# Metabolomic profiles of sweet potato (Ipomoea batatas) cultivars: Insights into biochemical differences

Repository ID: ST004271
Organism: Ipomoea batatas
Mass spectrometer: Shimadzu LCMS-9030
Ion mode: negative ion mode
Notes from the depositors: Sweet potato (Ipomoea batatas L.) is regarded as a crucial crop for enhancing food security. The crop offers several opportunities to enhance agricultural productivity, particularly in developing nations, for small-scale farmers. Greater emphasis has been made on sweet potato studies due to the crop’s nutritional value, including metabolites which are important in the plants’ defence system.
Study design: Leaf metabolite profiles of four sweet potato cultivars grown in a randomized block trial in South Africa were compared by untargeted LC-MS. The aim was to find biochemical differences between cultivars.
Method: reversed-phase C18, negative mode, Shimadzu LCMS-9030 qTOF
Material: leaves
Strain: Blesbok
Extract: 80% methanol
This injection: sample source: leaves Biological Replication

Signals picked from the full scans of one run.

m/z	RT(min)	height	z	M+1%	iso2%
579.2130	6.87	2.5e3	-	-	-
580.2000	6.87	1.4e3	-	-	-
575.0641	6.87	1.4e3	-	-	-
580.9518	6.87	1.4e3	-	-	-
576.7847	6.87	1.2e3	-	-	-
545.2692	6.87	9.1e2	-	-	-
580.0308	6.88	3.6e3	-	-	-
574.9243	6.88	1.3e3	-	-	-
603.1682	6.88	1.3e3	1	51	-
574.3476	6.88	1.1e3	-	-	-
772.3160	6.88	9.6e2	-	-	-
689.3538	6.88	2.2e3	-	-	-
574.3358	6.88	1.0e3	2	109	-
653.3767	6.89	3.0e3	1	44	-
701.3881	6.89	2.1e3	-	-	-
544.2667	6.89	2.4e3	-	-	-
576.9606	6.89	1.5e3	-	-	-
785.3293	6.89	2.7e3	1	57	-
771.3144	6.89	1.7e3	-	-	-
575.2598	6.89	1.2e3	-	-	-
574.8888	6.89	1.1e3	-	-	-
996.6156	6.89	1.0e3	-	-	-
578.5647	6.90	3.4e3	-	-	-
574.7413	6.90	1.4e3	-	-	-
579.8872	6.90	3.4e3	-	-	-
574.4496	6.90	1.3e3	-	-	-
573.2894	6.90	1.1e3	-	-	-
555.2726	6.91	1.9e3	-	-	-
576.8240	6.91	9.7e2	-	-	-
995.6131	6.91	1.9e3	-	-	-
565.4590	6.91	1.1e3	-	-	-
564.4773	6.92	1.6e3	-	-	-
574.5409	6.92	1.4e3	-	-	-
569.2744	6.92	1.1e3	-	-	-
579.8803	6.92	2.2e3	-	-	-
606.2348	6.92	9.4e2	-	-	-
630.2298	6.92	1.2e3	-	-	-
575.4595	6.92	9.4e2	-	-	-
576.8505	6.93	9.9e2	-	-	-
279.1640	6.93	2.1e3	-	-	-
279.2331	6.93	1.3e3	-	-	-
576.9403	6.94	1.3e3	-	-	-
620.1948	6.94	1.3e3	-	-	-
594.3876	6.94	1.0e3	-	-	-
433.2348	6.94	9.8e2	-	-	-
593.6907	6.94	9.9e2	-	-	-
615.2487	6.94	9.7e2	-	-	-
606.1853	6.95	9.4e2	-	-	-
573.2462	6.95	1.3e3	-	-	-
695.2030	6.95	9.9e2	-	-	-
594.1503	6.95	1.5e3	-	-	-
580.0322	6.96	1.8e3	-	-	-
605.1828	6.96	2.0e3	-	-	-
694.2020	6.96	1.7e3	-	-	-
594.0598	6.96	1.4e3	3	170	-
577.7235	6.96	1.4e3	-	-	-
579.8366	6.96	2.3e3	-	-	-
594.9330	6.96	1.6e3	-	-	-
593.8765	6.96	1.1e3	-	-	-
605.2329	6.97	2.4e3	-	-	-
515.3240	6.97	1.8e3	-	-	-
594.4545	6.97	1.1e3	-	-	-
594.4220	6.97	2.0e3	1	58	-
594.0788	6.97	9.9e2	-	-	-
593.9096	6.97	9.4e2	-	-	-
593.8817	6.98	1.5e3	-	-	-
594.1965	6.98	1.5e3	-	-	-
593.9763	6.98	1.0e3	-	-	-
604.2360	6.99	3.5e3	-	-	-
577.9903	6.99	1.6e3	-	-	-
431.3321	6.99	1.3e3	-	-	-
662.2653	6.99	1.8e3	-	-	-
561.4565	6.99	1.5e3	-	-	-
577.6155	6.99	1.4e3	-	-	-
507.2643	6.99	1.3e3	-	-	-
593.5340	6.99	1.0e3	-	-	-
863.3883	7.00	3.6e3	1	56	-
531.1466	7.00	2.1e3	1	38	-
578.5530	7.00	1.3e3	-	-	-
577.5217	7.00	2.5e3	-	-	-
593.8004	7.00	1.4e3	-	-	-
561.4794	7.00	1.2e3	-	-	-
520.3941	7.00	1.9e3	-	-	-
594.7570	7.00	9.7e2	-	-	-
578.5125	7.01	1.8e3	-	-	-
572.2984	7.01	1.7e3	-	-	-
543.1472	7.01	1.5e3	1	42	-
577.8832	7.01	2.3e3	2	85	-
594.8168	7.01	9.8e2	-	-	-
500.2722	7.02	2.7e3	-	-	-
578.2336	7.02	9.1e2	-	-	-
515.7022	7.02	1.2e3	-	-	-
715.3695	7.02	1.2e3	-	-	-
554.2738	7.02	3.7e3	-	-	-
578.1531	7.02	2.8e3	-	-	-
594.0386	7.03	1.3e3	-	-	-
577.0542	7.03	1.4e3	-	-	-
577.5025	7.03	1.2e3	-	-	-
577.6073	7.03	1.1e3	-	-	-
578.5144	7.03	1.1e3	-	-	-
